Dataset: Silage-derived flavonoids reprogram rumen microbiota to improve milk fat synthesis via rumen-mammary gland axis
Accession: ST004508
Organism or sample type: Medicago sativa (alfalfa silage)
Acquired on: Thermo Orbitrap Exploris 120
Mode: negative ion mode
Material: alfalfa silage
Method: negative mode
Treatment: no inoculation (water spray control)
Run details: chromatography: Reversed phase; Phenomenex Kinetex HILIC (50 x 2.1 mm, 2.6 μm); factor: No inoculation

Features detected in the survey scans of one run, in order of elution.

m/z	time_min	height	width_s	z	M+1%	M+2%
141.016	0.16	7.0e6	11	-	-	-
75.008	0.22	1.5e6	4	-	-	-
236.991	0.31	3.8e6	2	-	-	-
283.027	0.31	3.4e6	2	1	20	12
308.931	0.31	1.4e6	3	-	-	-
184.886	0.31	1.4e6	2	-	-	-
379.002	0.32	5.6e6	2	1	39	33
321.964	0.32	2.6e6	3	1	28	66
348.984	0.32	2.4e6	2	1	30	-
383.028	0.32	1.5e6	2	-	-	-
425.038	0.32	1.5e6	2	1	34	-
332.975	0.32	1.4e6	3	1	19	-
203.999	0.32	9.9e5	3	-	-	-
306.974	0.32	9.3e5	2	-	-	-
488.021	0.32	2.7e6	2	1	46	39
563.001	0.32	2.0e6	2	1	52	32
561.003	0.32	1.8e6	2	-	-	-
588.021	0.32	1.3e6	2	-	-	-
446.011	0.32	1.2e6	2	1	41	35
455.036	0.32	1.2e6	2	1	49	41
590.020	0.32	9.1e5	2	-	-	-
629.057	0.33	7.2e6	2	1	54	26
628.059	0.33	7.2e6	2	-	-	-
527.024	0.33	5.6e6	2	1	48	24
526.027	0.33	5.1e6	2	-	-	-
601.025	0.33	5.0e6	2	1	50	53
401.026	0.33	3.6e6	2	-	-	-
685.050	0.33	2.7e6	2	-	-	-
667.037	0.33	2.6e6	2	-	-	-
461.003	0.33	2.5e6	2	1	47	84
729.059	0.33	2.5e6	2	1	54	35
313.025	0.33	2.3e6	3	1	30	32
687.049	0.33	2.3e6	2	1	57	39
728.061	0.33	2.1e6	2	-	-	-
727.060	0.33	2.1e6	2	-	-	-
643.036	0.33	2.0e6	2	1	62	56
402.027	0.33	2.0e6	2	-	-	-
668.039	0.33	2.0e6	2	-	-	-
686.053	0.33	2.0e6	2	-	-	-
543.037	0.33	1.9e6	2	-	-	-
